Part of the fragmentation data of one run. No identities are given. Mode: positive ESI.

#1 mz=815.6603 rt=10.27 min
Vs above 50% of base peak: 815.658. M 4-15%: 813.658 634.612 617.613 458.957 264.269 252.262 197.078.

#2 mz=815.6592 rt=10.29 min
Vs above 50% of base peak: 815.660. M 4-15%: 775.443 712.031 339.191 335.186 295.094 264.268 254.290 241.044 135.118.

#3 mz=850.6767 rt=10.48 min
Vs above 50% of base peak: 850.677. M 4-15%: 431.090 429.091 355.074 299.060. W below 4%: 807.996 705.023.

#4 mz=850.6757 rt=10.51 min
Vs above 50% of base peak: 850.676. M 4-15%: 570.917 484.308 432.068 429.097 359.027 279.119 189.007 162.048.

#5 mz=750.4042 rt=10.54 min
Vs above 50% of base peak: 710.383 709.380. S 15-50%: 712.380 711.378. M 4-15%: 616.555. W below 4%: 750.405 713.385 693.342 668.599 617.569 107.965.

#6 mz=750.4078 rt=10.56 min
Vs above 50% of base peak: 711.380 709.380. S 15-50%: 712.378 710.381. W below 4%: 750.407 713.384 695.343 694.348 693.357 668.586 653.308 616.559.

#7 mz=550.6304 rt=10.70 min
Vs above 50% of base peak: 550.627. M 4-15%: 494.296 424.461 331.036 157.004 115.964.

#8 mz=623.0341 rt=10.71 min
Vs above 50% of base peak: 623.033 540.007. S 15-50%: 558.015 477.989 475.992 455.988 415.972 393.970. M 4-15%: 541.012 413.977 353.957 331.954 291.944 290.930.

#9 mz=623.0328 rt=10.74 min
Vs above 50% of base peak: 623.032 540.006. S 15-50%: 558.018 477.988 475.990 455.987 415.971 393.970. M 4-15%: 541.015 457.986 413.975 351.961 331.953 168.002.

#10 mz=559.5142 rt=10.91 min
Vs above 50% of base peak: 559.516. M 4-15%: 557.427 494.298 489.371 291.198.

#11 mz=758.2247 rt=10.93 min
Vs above 50% of base peak: 359.030 299.062. S 15-50%: 429.089 416.035 415.033 361.025 355.068 240.095 239.092 225.041 167.055. M 4-15%: 356.068 344.975 300.062.

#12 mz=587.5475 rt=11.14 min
Vs above 50% of base peak: 587.547. M 4-15%: 531.501 369.004 259.102 233.076 186.059 173.047 133.972.

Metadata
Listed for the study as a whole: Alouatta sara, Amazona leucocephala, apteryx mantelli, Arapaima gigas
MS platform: maXis
Sample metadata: order: primates; material: gall bladder; extract: methanol (100%); method: positive ESI, C18, maXis qTOF
Title: BileAcid - AnimalExtracts 88 positive
Tags: bile acid, animal extract
